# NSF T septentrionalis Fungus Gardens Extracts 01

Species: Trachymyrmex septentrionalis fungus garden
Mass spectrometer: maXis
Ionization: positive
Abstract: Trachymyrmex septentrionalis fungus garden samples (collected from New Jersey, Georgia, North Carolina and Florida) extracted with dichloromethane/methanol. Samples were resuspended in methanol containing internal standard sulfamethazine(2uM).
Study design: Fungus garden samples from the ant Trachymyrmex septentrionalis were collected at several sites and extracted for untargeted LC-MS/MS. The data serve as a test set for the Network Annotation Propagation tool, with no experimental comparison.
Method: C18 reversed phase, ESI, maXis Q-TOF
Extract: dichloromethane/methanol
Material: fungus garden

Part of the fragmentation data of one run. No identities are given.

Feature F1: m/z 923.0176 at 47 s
250.9165:11 340.9220:10 350.9682:14 383.9610:11 453.9494:17 473.9684:12 545.9536:15 565.9542:14 566.9535:15 656.9665:11 657.9720:11 677.9793:58 790.0069:42 790.1190:15 790.9855:14 923.0154:100

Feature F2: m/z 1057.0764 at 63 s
211.0952:15 412.8402:11 422.9519:5 491.8773:10 491.9512:11 577.0312:20 577.1548:5 628.5363:9 686.1169:9 693.9401:5 750.8311:10 828.7590:7 850.9822:9 875.7065:8 922.0119:17 922.7044:7 923.0142:18 931.8036:6 943.6350:7 943.9955:100 944.9932:27 974.9229:5 986.7559:12 1005.9390:6 1021.9935:12

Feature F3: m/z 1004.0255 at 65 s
250.1609:10 304.1909:10 311.1795:14 396.1398:10 480.4894:13 545.0242:9 586.9995:15 696.3169:7 706.0671:9 739.4125:9 745.0914:12 754.8763:7 763.9295:8 769.9790:8 790.9998:8 809.9665:7 843.9757:8 849.9404:7 865.8625:11 866.8209:8 876.9265:13 912.7905:6 921.9949:6 922.1496:7 943.8813:10 943.9947:100 944.9917:21 945.9789:8

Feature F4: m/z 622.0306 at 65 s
288.0165:10 329.0122:18 337.1000:7 369.0667:10 382.9813:9 383.0070:8 385.0078:8 394.9561:7 405.0457:12 423.4713:8 455.9857:11 475.9901:31 477.9901:8 490.0301:9 501.1489:5 540.0201:4 542.3511:4 559.0314:13 566.8553:12 602.0914:10 622.0277:100

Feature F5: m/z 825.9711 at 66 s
306.8858:11 358.2339:16 443.8742:9 453.8492:11 470.9120:10 497.0170:12 504.5146:16 518.4800:11 539.8022:12 546.8055:12 562.9642:9 581.9725:8 611.7677:10 617.0210:9 624.0770:17 624.8571:11 659.9601:8 661.1479:9 663.5007:11 671.7653:9 690.0294:8 693.9300:11 705.9206:8 716.9554:8 810.9472:8 817.6978:10 822.0237:26 825.9650:100

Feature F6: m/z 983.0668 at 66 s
342.0282:14 381.4063:11 419.9095:8 427.4660:13 454.0884:21 494.9686:18 564.1935:10 594.6496:7 621.9680:9 631.1547:6 644.8268:11 691.9323:6 717.8013:12 788.8696:9 790.7269:4 792.1636:12 827.0007:8 829.9841:8 830.0399:14 845.9393:8 861.0978:8 920.4911:10 922.0175:100 922.9968:26 943.9338:5 944.0137:12 976.8683:5 980.0052:8

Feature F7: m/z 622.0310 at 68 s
222.9107:11 317.9410:5 328.0193:6 336.9453:9 350.8333:6 352.9431:8 372.9786:6 376.8136:8 402.9936:13 477.9807:13 498.3465:9 506.9918:9 540.0140:5 558.0114:6 622.0270:100

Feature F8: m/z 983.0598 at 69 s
379.9560:18 452.0770:19 509.0074:14 513.7886:12 570.8785:20 657.0524:9 670.9047:13 677.9216:15 686.9471:8 691.7056:8 698.9417:9 716.5528:10 718.5222:8 738.7687:16 744.8757:8 747.2920:12 755.7060:8 772.6976:10 796.0222:17 819.0356:9 831.7902:13 869.8472:9 886.9225:15 888.7990:9 922.0159:100 923.0116:13 923.0656:14 924.0495:10

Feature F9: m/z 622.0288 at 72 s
292.9313:7 305.0468:5 333.0103:7 351.9605:10 362.8776:13 397.1583:11 406.7869:7 415.9584:9 428.5076:19 437.8777:7 464.6837:9 467.9636:7 475.9903:11 478.0051:13 514.4155:9 523.9886:7 540.0035:17 541.0080:13 558.0049:8 559.0090:7 589.0127:9 622.0298:100

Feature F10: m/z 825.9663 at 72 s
299.1503:12 307.2529:11 310.1788:11 317.0572:12 379.0291:15 403.1361:14 502.9357:17 546.4527:12 552.7051:11 587.9621:15 588.0228:13 590.9340:10 594.9193:18 597.9748:19 602.8165:13 623.7480:12 656.9006:11 678.8300:13 690.9653:17 692.9559:15 696.9048:13 700.0148:15 709.8745:10 718.6188:10 734.7588:10 790.3800:10 822.0349:15 825.9637:100

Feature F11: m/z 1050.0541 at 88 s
249.1614:14 251.9735:19 474.0253:14 536.9622:18 558.8782:8 628.6711:9 756.1233:9 790.7946:17 819.8018:15 839.3279:11 846.3663:13 852.7930:11 856.6359:9 857.0801:10 866.8611:10 881.9655:11 897.7878:12 922.0101:100 922.1075:12 922.9888:21 924.0488:8 959.9416:12 1005.9702:12 1006.2436:12 1014.9626:10 1032.9408:8 1046.9662:10 1048.0109:17

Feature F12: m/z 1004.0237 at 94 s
502.5802:9 510.4984:15 612.8709:12 635.8750:13 697.0187:10 704.8313:9 709.0145:10 721.7830:7 728.7496:9 738.9280:15 751.7333:7 753.9036:9 760.7090:9 762.7097:13 770.0287:10 809.8392:8 818.8434:8 836.6943:11 840.9152:14 878.1704:12 882.9716:9 887.4631:11 902.0110:8 912.7060:9 943.9925:100 944.0818:8 945.0099:12 946.0125:14

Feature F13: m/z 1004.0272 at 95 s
233.0889:9 307.1828:9 397.8928:12 412.9409:17 442.4792:12 450.4902:14 477.1436:17 502.1072:8 540.9254:11 618.8527:14 636.9276:5 697.9252:6 707.7277:11 723.7126:10 737.0447:9 747.5059:10 800.8708:9 816.8670:5 839.5687:5 903.0957:10 909.8647:6 922.0201:32 943.9915:100 945.0002:35 945.9962:6

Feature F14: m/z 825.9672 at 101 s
243.0326:15 281.9225:9 411.0228:7 504.9035:11 528.8646:10 591.9837:7 612.6616:8 618.6176:12 636.7357:4 658.6698:5 662.6672:8 668.8807:11 683.8340:5 710.1788:10 715.1310:10 730.2138:6 822.0069:15 823.7845:6 823.9924:8 825.9633:100

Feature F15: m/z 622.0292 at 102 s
219.0157:14 233.0039:11 278.9296:8 311.1764:11 351.9618:7 358.9223:12 360.1467:13 364.0516:14 373.9504:11 385.0578:13 392.9584:7 393.9677:7 409.0869:10 423.0739:9 434.7776:8 470.8621:10 474.7927:7 481.0393:12 501.8300:10 510.9256:10 539.9872:7 546.9790:7 547.8193:7 558.0085:19 582.1138:8 611.2484:7 620.2010:9 622.0309:100

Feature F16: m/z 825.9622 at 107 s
288.9644:9 328.9870:9 339.1511:8 381.1211:8 424.8821:7 542.8355:14 549.0869:5 571.1982:6 572.8096:8 582.9274:10 606.7794:9 608.9328:6 611.2373:8 619.0790:9 632.9807:6 639.7748:8 640.7505:9 649.2410:5 671.4114:4 701.6155:10 712.1760:5 822.0101:10 825.9687:100

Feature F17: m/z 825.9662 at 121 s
243.9434:6 420.6555:11 431.9246:6 442.6780:7 460.9630:7 464.7022:11 469.9099:10 552.7165:8 573.2206:6 576.7854:8 580.8887:14 600.9130:7 607.2518:9 613.3779:7 615.9241:11 626.0424:13 631.7873:6 634.9000:11 637.8169:12 650.6902:8 652.8981:7 666.7019:12 688.7999:6 764.8352:9 821.8107:6 821.9830:12 824.0234:7 825.9623:100

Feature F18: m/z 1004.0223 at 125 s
256.0560:10 427.0336:13 545.9154:8 619.1516:10 658.6762:11 687.8521:10 690.7353:11 690.7993:11 697.8848:18 707.9413:22 734.7252:9 734.9149:13 767.0787:8 771.2207:13 779.9664:10 789.7178:8 810.0011:14 823.8188:8 837.8986:9 847.9354:9 886.4838:17 902.0284:6 902.9908:9 903.9004:11 922.0362:11 943.9980:100 944.9988:26 956.8792:8

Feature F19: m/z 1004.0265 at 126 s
377.2047:9 458.3625:11 461.9367:10 470.4607:11 583.3113:14 647.8243:11 676.6013:9 697.9531:8 706.6492:9 747.1377:12 793.0500:5 812.9263:13 829.9704:5 830.0342:5 831.0248:6 845.9991:13 856.7587:8 922.0152:8 922.0625:10 943.9869:100 944.0602:6 944.9942:21 946.0178:8 995.9496:10

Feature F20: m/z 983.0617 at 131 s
225.0426:11 269.0960:10 301.0793:10 375.0633:17 416.9197:12 428.9799:14 450.0645:15 505.1719:7 518.8066:16 532.9651:14 612.0113:13 624.6926:11 636.5792:11 636.6277:9 644.1894:9 658.8940:6 671.6007:22 715.7485:14 731.8339:7 789.9922:7 831.3792:6 838.9543:13 889.9930:7 922.0151:100 923.0053:21 923.1081:7 924.0364:12 943.9836:33

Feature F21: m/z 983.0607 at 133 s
346.9906:9 427.9637:14 432.0616:12 507.4914:16 517.2733:9 528.8994:11 540.8573:9 571.0101:13 587.1141:9 650.6814:9 677.9728:9 696.8605:7 706.8475:13 711.5547:7 745.0791:18 770.7643:13 784.7743:15 830.0108:7 855.8839:8 864.9852:7 883.3790:10 889.9698:12 922.0094:100 923.0013:20 923.0435:25 923.2014:9 944.0052:35 981.2218:9

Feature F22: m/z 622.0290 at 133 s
245.9388:10 335.1287:11 339.1120:9 343.7384:14 351.9240:8 369.0199:11 370.9482:9 391.1754:9 398.9633:8 413.1274:11 414.9720:9 420.9044:8 427.1071:9 442.1763:6 448.0203:8 451.2695:13 455.9772:19 460.9721:9 466.7428:6 475.9912:10 478.9480:9 499.1416:8 503.1318:9 517.1223:8 540.0016:20 549.8129:8 622.0272:100

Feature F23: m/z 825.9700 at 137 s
358.9352:7 402.0868:15 434.1245:12 442.9691:13 450.1079:10 472.8048:12 571.1136:9 582.9182:14 602.8124:10 631.8195:14 662.4407:7 689.9803:10 693.9588:9 698.7791:14 710.2825:6 712.4320:5 723.2067:16 803.1826:9 821.9948:11 822.0488:10 823.0070:10 825.9646:100

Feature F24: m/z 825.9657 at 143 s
337.0723:14 370.9823:12 404.1155:9 412.1072:6 415.0398:11 484.8374:8 488.0967:7 514.3171:6 532.9998:5 547.2311:8 552.1028:11 561.0706:9 575.1576:7 583.9817:12 619.5286:11 621.5352:11 668.8045:8 675.0112:13 694.9768:13 730.8555:9 738.9915:9 745.7948:6 777.5573:10 798.0770:11 822.0173:21 822.1512:11 822.9944:8 825.9717:100

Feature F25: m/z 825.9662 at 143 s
278.9339:13 309.9872:10 357.0008:7 369.1303:12 453.9744:12 486.8913:7 490.8807:11 548.6041:12 582.9844:5 588.6834:8 612.2722:11 624.8091:8 629.9185:10 630.7788:7 635.8301:9 639.1569:8 646.8594:12 647.9932:10 657.7866:7 664.1241:8 682.4749:16 705.2694:10 737.0014:18 747.9913:8 790.9126:10 825.9684:100

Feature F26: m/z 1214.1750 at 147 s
279.0945:8 289.7998:4 290.1377:6 291.1574:100 292.1601:25 293.1738:82 294.1727:30 295.1578:6 295.2028:5 327.2192:7 621.8170:6 797.3842:5 922.0277:10 943.9926:60 945.0088:9 957.5166:5 1047.0389:6 1109.8905:6

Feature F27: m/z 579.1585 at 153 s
208.1050:14 295.1779:11 298.1035:11 301.0749:100 302.0816:7 303.1445:12 317.1289:11 339.2275:13 345.0822:8 363.0126:11 365.9226:15 408.1306:9 409.0085:11 409.0990:12 420.1840:10 424.1708:14 430.8721:11 433.0950:9 445.2880:9 459.2672:11 470.0899:8 474.2299:9 475.1559:12 518.2121:9 520.1450:8 533.0020:7 551.1004:13 558.3110:10

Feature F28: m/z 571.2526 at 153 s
215.1141:12 247.0928:10 258.9573:11 264.8422:9 282.9347:7 291.1538:21 292.0422:14 293.1782:14 294.2044:9 301.0734:100 301.1152:4 303.0659:20 320.1935:6 340.1650:8 343.9337:8 361.1058:8 372.0817:7 377.9864:8 387.0679:12 413.1566:10 418.8118:9 435.0901:10 480.4718:9 489.3850:11 498.2152:10 541.8716:6 545.1099:4 566.0580:9

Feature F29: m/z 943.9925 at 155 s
293.1741:20 310.1776:8 332.1462:7 422.0616:8 450.0374:11 464.0618:9 472.0102:7 497.5577:10 502.0806:7 504.9661:7 529.8088:10 573.5842:9 581.9026:10 589.4128:8 645.7869:7 666.5910:7 708.9174:10 743.1545:7 757.7823:9 758.3431:7 800.3810:9 810.0122:8 828.0135:8 831.0474:10 887.4489:7 921.9933:8 930.0753:6 943.9925:100

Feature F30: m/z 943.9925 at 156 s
385.0166:14 390.6632:21 424.4783:14 476.9143:9 484.1244:16 514.8687:13 516.0229:7 565.9557:9 581.1318:18 614.4398:7 617.1636:17 623.4789:10 629.2007:10 661.9680:11 670.0755:10 693.1705:10 707.1099:9 709.0803:11 712.9528:12 715.5188:14 786.8428:10 799.9600:18 812.8760:15 836.0657:9 843.4396:10 901.9876:14 913.1245:10 943.9991:100

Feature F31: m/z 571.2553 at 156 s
185.1633:6 291.1467:4 293.1693:55 294.1708:6 295.0095:5 301.0754:100 302.0741:17 303.0751:15 319.0771:5 325.1278:5 351.1584:6 390.0740:4 407.9150:5 408.2748:6 425.0796:5 427.0971:5 442.2400:4 468.0044:4 490.9219:5 530.7503:4

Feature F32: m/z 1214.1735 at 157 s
293.1725:100 294.1816:16 943.9952:15

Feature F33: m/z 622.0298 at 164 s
265.9572:6 269.9340:7 298.9789:12 306.1069:11 333.9455:8 338.1024:13 384.1662:10 386.0692:6 394.9671:10 395.9849:7 397.4657:6 439.5276:10 450.1281:7 455.0240:13 458.5272:8 475.9865:9 478.9424:7 491.1702:9 491.9760:11 519.4898:8 539.1298:9 540.0221:10 560.7769:6 572.2428:7 582.1672:9 620.2299:9 620.3235:11 622.0315:100

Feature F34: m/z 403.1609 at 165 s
193.0543:10 200.1020:10 214.1076:7 220.0960:100 220.1253:9 221.1094:11 229.9558:4 238.1335:11 246.0072:9 281.0263:9 282.1128:10 286.9034:5 288.1086:4 289.0961:10 302.8764:11 329.0190:10 332.9584:8 339.2215:10 348.2312:8 359.2541:19 386.2090:8

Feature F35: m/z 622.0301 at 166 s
251.0754:7 293.1700:9 306.9544:7 321.1039:15 346.9384:11 352.1783:9 354.0615:11 386.1034:9 389.0311:9 393.1740:7 399.2104:9 402.0011:12 408.2221:8 411.9811:7 415.9688:7 417.1926:8 423.1649:11 434.2319:8 435.4782:12 435.9337:11 439.1145:7 443.7945:7 493.6778:12 532.1520:9 540.0022:11 558.0134:16 575.0161:7 622.0287:100

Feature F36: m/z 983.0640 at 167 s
313.1862:10 339.0056:11 383.8890:16 488.9262:10 501.0952:20 509.3985:9 542.0089:9 553.8932:9 578.8658:11 670.4951:15 675.9609:13 679.3290:10 699.7327:13 708.1816:14 783.6307:16 811.1487:15 826.9529:12 830.9289:10 837.5693:15 851.9515:10 855.1725:9 867.0108:12 922.0116:100 923.0050:29 924.0380:12 924.0695:10 928.3654:9 943.9927:31

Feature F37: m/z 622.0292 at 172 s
215.9243:17 259.0932:18 293.1810:14 301.0997:12 301.1408:20 306.9462:14 332.1076:12 383.1659:14 420.1631:14 447.0263:17 457.0746:18 467.9035:15 471.1483:12 476.0013:15 476.9619:19 478.0113:12 482.0215:12 484.2318:14 494.0711:18 500.9268:24 505.1693:17 506.2321:14 515.4885:18 536.1653:12 540.0015:36 564.1391:14 567.1187:13 622.0292:100

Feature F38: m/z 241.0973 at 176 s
163.1086:12 181.0252:10 182.0872:31 208.0644:7 223.0876:8 241.0985:100

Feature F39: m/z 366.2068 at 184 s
184.9560:9 197.1065:8 204.0675:13 208.0944:100 210.1484:8 213.1250:8 216.0057:11 218.1396:14 220.1099:12 231.0365:9 233.1389:18 234.1423:12 252.1520:18 261.1301:20 262.1520:12 270.9565:9 279.1417:20 280.1485:14 283.1491:14 285.0992:8 287.1885:13 307.1962:8 309.1568:10 310.1613:16 319.0032:10 331.1817:13 341.1033:9 364.2120:10

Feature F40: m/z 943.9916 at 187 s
199.1408:7 213.1273:8 221.0744:9 307.1538:8 359.0755:9 433.4970:11 492.8520:8 498.4886:8 507.9936:11 530.1152:8 561.1946:7 613.0389:12 642.2548:10 660.9844:7 664.1408:7 677.4747:7 678.7964:7 679.0298:9 705.2963:11 718.2649:7 725.6239:7 731.1195:6 736.1303:7 759.0566:10 847.6531:9 901.9413:8 902.0194:10 943.9860:100

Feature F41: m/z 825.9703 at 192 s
325.1164:21 349.1503:22 356.0061:16 367.0558:15 441.2372:13 444.1320:17 445.0936:23 458.0881:16 467.1981:16 486.2246:13 502.9632:14 511.0754:15 528.1725:14 567.0919:14 569.0095:15 587.9537:15 603.6281:16 615.1797:15 628.2289:15 660.9338:17 664.3117:13 668.2289:13 706.3888:18 723.8967:15 730.4448:15 752.0400:15 822.0033:13 825.9636:100

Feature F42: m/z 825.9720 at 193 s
233.0900:8 287.1116:17 357.0467:12 397.8844:11 404.0583:16 407.2491:11 417.1387:12 440.1699:14 492.0540:9 497.5500:17 505.2609:9 507.7719:10 533.0574:12 541.0718:12 554.8409:17 556.8602:13 566.7288:12 591.0333:9 591.5914:11 593.0101:12 633.0596:12 643.8090:10 648.1417:9 651.9279:10 684.4326:19 719.9550:9 806.0043:11 825.9636:100

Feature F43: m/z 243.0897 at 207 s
172.0822:14 173.0921:15 198.0636:43 216.0773:100 227.0683:9 237.0000:4 237.0284:11 243.0887:48

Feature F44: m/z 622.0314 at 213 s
148.1899:10 199.0600:17 261.1005:12 265.0709:10 271.1000:10 322.9638:13 333.9487:10 346.2456:14 348.2115:14 382.9526:15 393.9637:12 400.1633:13 404.9113:11 406.1355:11 413.9699:13 441.9531:12 452.9116:10 472.5249:10 477.0371:14 477.9802:11 500.2567:14 509.5083:13 511.1366:10 530.1141:12 540.0089:35 551.8184:10 620.2275:11 622.0239:100

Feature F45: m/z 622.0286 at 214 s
243.0329:8 267.0472:11 297.1030:9 329.4095:14 346.0430:9 348.9844:9 349.1662:10 376.8715:10 378.9435:14 389.1546:10 396.9592:12 400.4898:9 437.0235:10 448.7040:13 450.9497:9 456.1852:14 457.7180:12 475.9950:9 481.1168:13 503.2137:8 534.1470:14 540.0172:10 543.0454:11 558.0354:19 565.4167:11 572.0977:10 576.2260:11 622.0351:100

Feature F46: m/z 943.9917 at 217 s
307.1501:11 512.2777:12 554.0164:12 557.0939:13 586.5473:11 596.1608:10 598.1422:12 623.5283:14 632.4690:13 643.6852:10 652.7619:20 653.9448:14 655.9714:11 680.4015:12 687.8467:16 728.3053:14 729.2679:13 734.0745:18 755.0569:13 764.1371:12 786.0222:14 819.3798:11 824.0436:13 824.6093:16 830.7621:10 835.6472:14 863.1635:13 943.9902:100

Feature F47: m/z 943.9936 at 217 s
191.0510:10 275.1320:17 279.1224:21 312.1361:15 442.4802:10 480.1555:10 490.5587:20 502.2475:13 507.3036:11 524.1862:11 584.9901:11 587.1448:18 623.0476:12 640.0057:14 654.4392:19 665.1409:11 667.3377:17 677.5612:14 678.0618:15 688.0938:11 692.0964:14 754.0646:10 763.0219:13 790.0362:13 868.3646:16 920.4489:10 922.0336:19 943.9908:100

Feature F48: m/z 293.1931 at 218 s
190.1678:11 194.0773:13 194.0992:14 202.1210:15 205.1146:14 209.0010:18 211.0965:12 212.0936:100 212.1246:18 230.0589:8 230.1053:62 231.1073:26 233.1097:5 235.0559:13 239.1090:37 248.0763:24 248.1166:55 249.1240:9 257.1155:16 266.0878:13 280.0990:7

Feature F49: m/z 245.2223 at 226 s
184.0862:14 184.1684:100 217.9791:12 229.0687:12

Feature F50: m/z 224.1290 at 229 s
183.1004:9 194.0804:9 195.0890:17 224.1264:100

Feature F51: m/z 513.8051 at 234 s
185.0975:55 227.1076:75 231.0700:69 235.1806:58 236.0320:58 253.1485:74 254.1401:73 259.1049:100 302.9901:54 315.0187:70 326.0583:53 341.0275:59 345.2343:64 347.1703:67 348.1015:90 361.0812:98 393.2003:67 395.9897:80 409.0528:76 417.1312:92 422.9177:60 437.2777:79 444.8593:73 456.9925:70 460.9708:92 479.2473:88 493.0809:71 494.3366:54
